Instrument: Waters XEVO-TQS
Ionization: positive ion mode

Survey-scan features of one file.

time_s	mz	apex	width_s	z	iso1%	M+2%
366	361.895	6.5e6	18	-	-	-
366	362.856	6.5e6	24	-	-	-
366	55.999	6.3e6	55	-	-	-
366	252.083	6.2e6	31	-	-	-
366	280.001	6.1e6	94	-	-	-
366	361.831	5.7e6	31	-	-	-
366	363.048	5.4e6	33	-	-	-
366	362.984	5.3e6	39	-	-	-
366	279.809	5.2e6	147	-	-	-
366	252.212	5.2e6	35	-	-	-
366	251.571	5.0e6	29	-	-	-
366	147.450	5.0e6	29	-	-	-
366	251.827	4.8e6	29	-	-	-
366	299.083	4.7e6	12	-	-	-
366	283.011	3.5e6	27	-	-	-
368	342.943	2.5e7	14	-	-	-
368	343.263	2.5e7	14	-	-	-
368	342.815	2.3e7	14	-	-	-
368	361.255	2.2e7	27	-	-	-
368	342.623	1.8e7	14	-	-	-
368	100.316	1.3e7	80	-	-	-
368	345.120	9.5e6	16	-	-	-
368	360.358	9.3e6	27	-	-	-
368	362.151	7.7e6	24	-	-	-
368	361.639	7.4e6	31	-	-	-
368	361.511	7.3e6	27	-	-	-
368	56.063	7.2e6	10	-	-	-
368	344.415	7.2e6	20	-	-	-
368	358.374	6.9e6	33	-	-	-
368	345.312	6.9e6	16	-	-	-
368	345.376	6.1e6	12	-	-	-
368	55.807	5.9e6	18	-	-	-
368	56.191	5.8e6	39	-	-	-
368	253.812	5.0e6	18	-	-	-
368	73.547	5.0e6	84	-	-	-
368	362.279	4.4e6	29	-	-	-
368	362.471	4.1e6	12	-	-	-
368	251.635	3.4e6	14	-	-	-
370	358.438	2.1e7	29	-	-	-
370	342.687	1.9e7	14	-	-	-
370	342.559	1.4e7	14	-	-	-
370	99.932	1.4e7	90	-	-	-
370	344.800	1.3e7	10	-	-	-
370	344.928	1.3e7	12	-	-	-
370	344.864	1.0e7	16	-	-	-
370	345.056	1.0e7	14	-	-	-
370	345.184	9.7e6	14	-	-	-
370	321.365	9.5e6	20	-	-	-
370	359.718	9.2e6	29	-	-	-
370	344.607	9.0e6	14	-	-	-
370	344.671	9.0e6	14	-	-	-
370	344.736	8.4e6	12	-	-	-
370	361.447	8.0e6	16	-	-	-
370	362.087	7.2e6	18	-	-	-
370	361.959	6.3e6	18	-	-	-
372	116.135	5.0e7	6	-	-	-
372	116.199	4.9e7	6	-	-	-
372	116.006	4.9e7	6	-	-	-
372	116.070	4.9e7	6	-	-	-
372	115.878	4.8e7	6	-	-	-
372	115.942	4.7e7	6	-	-	-
372	115.814	4.5e7	6	-	-	-
372	116.263	4.1e7	6	-	-	-
372	115.750	4.0e7	6	-	-	-
372	115.686	4.0e7	6	-	-	-
372	116.327	3.5e7	6	-	-	-
374	326.936	7.7e7	16	-	-	-
374	327.000	7.4e7	16	-	-	-
374	327.064	7.4e7	18	-	-	-
374	327.128	7.3e7	14	-	-	-
374	326.807	6.7e7	16	-	-	-
374	326.871	6.6e7	16	-	-	-
374	327.192	6.0e7	16	-	-	-
374	326.743	5.9e7	16	-	-	-
374	327.256	5.7e7	16	-	-	-
374	326.679	5.6e7	16	-	-	-
374	326.615	5.0e7	16	-	-	-
374	327.320	5.0e7	14	-	-	-
374	326.551	4.6e7	14	-	-	-
374	328.792	4.2e7	14	-	-	-
374	328.920	4.2e7	18	-	-	-
374	328.856	4.1e7	18	-	-	-
374	328.984	3.9e7	18	-	-	-
374	329.048	3.9e7	16	-	-	-
374	329.113	3.7e7	18	-	-	-
374	329.177	3.6e7	18	-	-	-
374	328.728	3.5e7	16	-	-	-
374	328.664	3.5e7	16	-	-	-
374	328.600	3.5e7	16	-	-	-
374	329.241	3.4e7	18	-	-	-
374	327.384	3.4e7	16	-	-	-
374	326.487	3.1e7	16	-	-	-
374	328.536	2.9e7	16	-	-	-
374	329.305	2.4e7	18	-	-	-
374	329.369	2.2e7	20	-	-	-
376	657.618	8.5e7	6	-	-	-
376	657.682	7.7e7	6	-	-	-
376	356.965	2.2e7	12	-	-	-
376	357.029	2.0e7	12	-	-	-
376	357.349	1.9e7	12	-	-	-
378	745.901	1.0e8	8	-	-	-
378	790.330	1.0e8	8	-	-	-
378	579.770	1.0e8	6	-	-	-
378	833.990	1.0e8	8	-	-	-
378	790.394	1.0e8	8	-	-	-
378	745.837	1.0e8	8	-	-	-
378	448.138	9.9e7	8	-	-	-
378	534.826	9.8e7	6	-	-	-
378	834.438	9.7e7	8	-	-	-
378	536.235	9.5e7	6	-	-	-
378	446.730	9.2e7	8	-	-	-
378	558.066	9.2e7	6	-	-	-
378	579.898	9.0e7	6	-	-	-
378	746.157	9.0e7	8	-	-	-
378	701.728	8.9e7	8	-	-	-
378	746.093	8.8e7	8	-	-	-
378	834.502	8.6e7	8	-	-	-
378	699.807	8.6e7	8	-	-	-
378	514.275	8.5e7	8	-	-	-
378	701.792	7.5e7	8	-	-	-
378	580.026	7.2e7	6	-	-	-
378	558.194	6.9e7	8	-	-	-
378	623.432	5.7e7	12	-	-	-
378	623.368	5.2e7	12	-	-	-
378	623.496	4.8e7	10	-	-	-
378	623.176	4.1e7	12	-	-	-
378	623.304	3.5e7	10	-	-	-
378	622.984	3.4e7	10	-	-	-
378	623.240	3.4e7	10	-	-	-
378	623.112	3.2e7	10	-	-	-
378	623.048	3.1e7	12	-	-	-
380	357.093	2.1e7	12	-	-	-
380	357.221	2.0e7	14	-	-	-
380	356.901	2.0e7	12	-	-	-
382	279.169	1.8e7	27	-	-	-
382	278.913	1.7e7	33	-	-	-
382	279.233	1.6e7	33	-	-	-
384	144.888	4.0e7	12	-	-	-
384	144.824	4.0e7	12	-	-	-
384	144.696	3.9e7	12	-	-	-
384	144.760	3.7e7	12	-	-	-
384	145.208	3.6e7	12	-	-	-
384	144.632	3.5e7	12	-	-	-
384	144.504	3.1e7	12	-	-	-
384	145.272	2.6e7	12	-	-	-
384	144.440	2.4e7	12	-	-	-
384	146.873	2.2e7	12	-	-	-
384	146.617	2.0e7	10	-	-	-
384	145.336	1.9e7	10	-	-	-
384	278.977	1.8e7	29	-	-	-
384	147.130	1.6e7	12	-	-	-
384	278.849	1.5e7	31	-	-	-
384	328.472	1.1e7	8	-	-	-
386	144.568	3.7e7	12	-	-	-
386	146.745	2.4e7	10	-	-	-
386	147.065	2.1e7	12	-	-	-
386	145.400	1.0e7	10	-	-	-
386	146.425	9.7e6	10	-	-	-
388	371.243	2.3e7	12	-	-	-
388	370.987	2.2e7	8	-	-	-
388	371.435	2.0e7	8	-	-	-
388	370.859	2.0e7	10	-	-	-
391	371.115	2.0e7	12	-	-	-
391	371.179	1.9e7	10	-	-	-
391	371.051	1.9e7	8	-	-	-
391	370.923	1.8e7	14	-	-	-
393	371.307	1.7e7	10	-	-	-
393	370.731	1.5e7	8	-	-	-
393	370.667	1.2e7	10	-	-	-
395	279.425	1.1e7	20	-	-	-
397	296.841	1.0e8	6	-	-	-
397	296.906	1.0e8	6	-	-	-
397	55.807	1.5e7	10	-	-	-
397	278.657	1.4e7	20	-	-	-
397	55.999	1.3e7	10	-	-	-
397	279.361	1.3e7	24	-	-	-
397	55.871	1.2e7	12	-	-	-
397	55.743	1.2e7	10	-	-	-
399	319.188	2.6e7	12	-	-	-
399	318.932	2.5e7	12	-	-	-
399	319.060	2.4e7	12	-	-	-
399	319.252	2.3e7	12	-	-	-
399	319.124	2.2e7	12	-	-	-
399	318.868	2.1e7	12	-	-	-
399	318.996	2.0e7	12	-	-	-
399	319.316	1.9e7	12	-	-	-
399	178.060	8.1e6	16	-	-	-
401	654.481	4.3e7	22	-	-	-
401	655.634	3.5e7	20	-	-	-
401	657.426	3.4e7	22	-	-	-
401	655.506	3.2e7	20	-	-	-
401	657.554	3.0e7	22	-	-	-
401	657.811	2.8e7	18	-	-	-
401	659.091	2.4e7	18	-	-	-
401	657.874	2.3e7	18	-	-	-
401	658.067	2.2e7	18	-	-	-
401	658.259	1.8e7	18	-	-	-
403	654.930	9.4e7	22	-	-	-
403	654.866	9.2e7	27	-	-	-
403	654.738	8.9e7	31	-	-	-
